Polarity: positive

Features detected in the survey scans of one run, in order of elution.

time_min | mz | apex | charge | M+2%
14.91 | 168.000 | 9.1e0 | - | -
14.92 | 590.581 | 2.1e1 | - | -
14.92 | 549.525 | 1.8e1 | - | -
14.92 | 592.609 | 1.4e1 | - | -
14.92 | 140.472 | 9.3e0 | - | -
14.92 | 521.477 | 7.1e0 | - | -
14.92 | 622.642 | 2.0e1 | - | -
14.92 | 509.488 | 1.5e1 | - | -
14.92 | 504.471 | 1.1e1 | - | -
14.92 | 100.957 | 9.5e0 | - | -
14.93 | 564.560 | 2.2e1 | - | -
14.93 | 447.262 | 2.0e1 | - | -
14.93 | 624.648 | 1.7e1 | - | -
14.93 | 660.642 | 1.6e1 | - | -
14.93 | 558.518 | 1.3e1 | - | -
14.94 | 534.504 | 1.9e1 | - | -
14.94 | 117.968 | 1.8e1 | - | -
14.94 | 247.879 | 1.1e1 | - | -
14.95 | 578.581 | 1.8e1 | - | -
14.95 | 574.549 | 1.1e1 | - | -
14.96 | 522.516 | 2.4e1 | - | -
14.96 | 540.555 | 1.7e1 | - | -
14.96 | 482.480 | 1.6e1 | - | -
14.97 | 582.590 | 1.8e1 | - | -
14.97 | 618.589 | 1.6e1 | - | -
14.98 | 114.020 | 1.9e1 | - | -
14.98 | 588.574 | 1.4e1 | - | -
14.98 | 600.556 | 1.1e1 | - | -
14.98 | 154.969 | 1.0e1 | - | -
14.98 | 241.897 | 3.0e1 | - | -
14.98 | 634.629 | 2.4e1 | - | -
14.98 | 183.966 | 1.0e1 | - | -
14.98 | 149.024 | 8.1e0 | - | -
14.99 | 112.970 | 1.2e1 | - | -
14.99 | 694.706 | 8.1e0 | - | -
14.99 | 746.723 | 5.1e0 | - | -
15.00 | 115.970 | 4.2e1 | - | -
15.00 | 562.548 | 2.5e1 | - | -
15.00 | 650.664 | 1.5e1 | - | -
15.00 | 539.546 | 9.8e0 | - | -
15.01 | 142.996 | 3.4e1 | - | -
15.01 | 606.618 | 2.5e1 | - | -
15.01 | 526.545 | 2.0e1 | - | -
15.01 | 576.560 | 1.9e1 | - | -
15.01 | 648.654 | 1.9e1 | - | -
15.01 | 484.499 | 1.5e1 | - | -
15.02 | 110.024 | 2.0e1 | - | -
15.02 | 547.513 | 1.1e1 | - | -
15.02 | 454.446 | 9.1e0 | - | -
15.03 | 508.491 | 2.4e1 | - | -
15.03 | 550.545 | 2.0e1 | - | -
15.03 | 494.485 | 2.0e1 | - | -
15.03 | 480.470 | 1.5e1 | - | -
15.03 | 302.903 | 1.4e1 | - | -
15.03 | 103.960 | 1.2e1 | - | -
15.03 | 478.449 | 1.1e1 | - | -
15.03 | 549.532 | 1.1e1 | - | -
15.03 | 125.976 | 1.0e1 | - | -
15.03 | 653.656 | 8.1e0 | - | -
15.03 | 100.964 | 2.2e1 | - | -
15.03 | 602.574 | 2.0e1 | 1 | -
15.03 | 676.678 | 1.3e1 | - | -
15.03 | 688.710 | 1.0e1 | - | -
15.03 | 136.032 | 8.4e0 | - | -
15.03 | 489.436 | 4.1e0 | - | -
15.04 | 110.021 | 2.8e1 | - | -
15.04 | 592.601 | 2.3e1 | - | -
15.04 | 468.479 | 1.6e1 | - | -
15.04 | 495.480 | 1.5e1 | - | -
15.04 | 565.552 | 1.3e1 | - | -
15.05 | 101.971 | 1.3e1 | - | -
15.06 | 453.801 | 2.5e1 | - | -
15.06 | 548.521 | 2.4e1 | - | -
15.06 | 156.993 | 1.8e1 | - | -
15.06 | 609.626 | 1.4e1 | - | -
15.06 | 559.531 | 7.5e0 | - | -
15.06 | 556.602 | 6.5e0 | - | -
15.07 | 100.961 | 2.1e1 | - | -
15.07 | 546.500 | 2.0e1 | - | -
15.07 | 494.812 | 1.5e1 | - | -
15.07 | 452.443 | 7.1e0 | - | -
15.07 | 539.208 | 6.1e0 | - | -
15.07 | 112.851 | 5.1e0 | - | -
15.08 | 101.013 | 2.8e1 | - | -
15.08 | 632.622 | 2.0e1 | - | -
15.08 | 590.580 | 1.7e1 | - | -
15.08 | 506.464 | 1.2e1 | - | -
15.09 | 146.986 | 2.7e1 | - | -
15.09 | 215.894 | 1.6e1 | - | -
15.09 | 109.522 | 1.4e1 | - | -
15.09 | 656.581 | 1.2e1 | - | -
15.09 | 457.351 | 8.1e0 | - | -
15.09 | 145.961 | 4.4e1 | - | -
15.10 | 142.991 | 3.4e1 | - | -
15.10 | 552.554 | 3.1e1 | - | -
15.10 | 622.652 | 1.8e1 | - | -
15.10 | 521.515 | 1.3e1 | - | -
15.10 | 525.538 | 1.1e1 | - | -
15.10 | 690.695 | 1.1e1 | - | -
15.10 | 452.429 | 1.0e1 | - | -
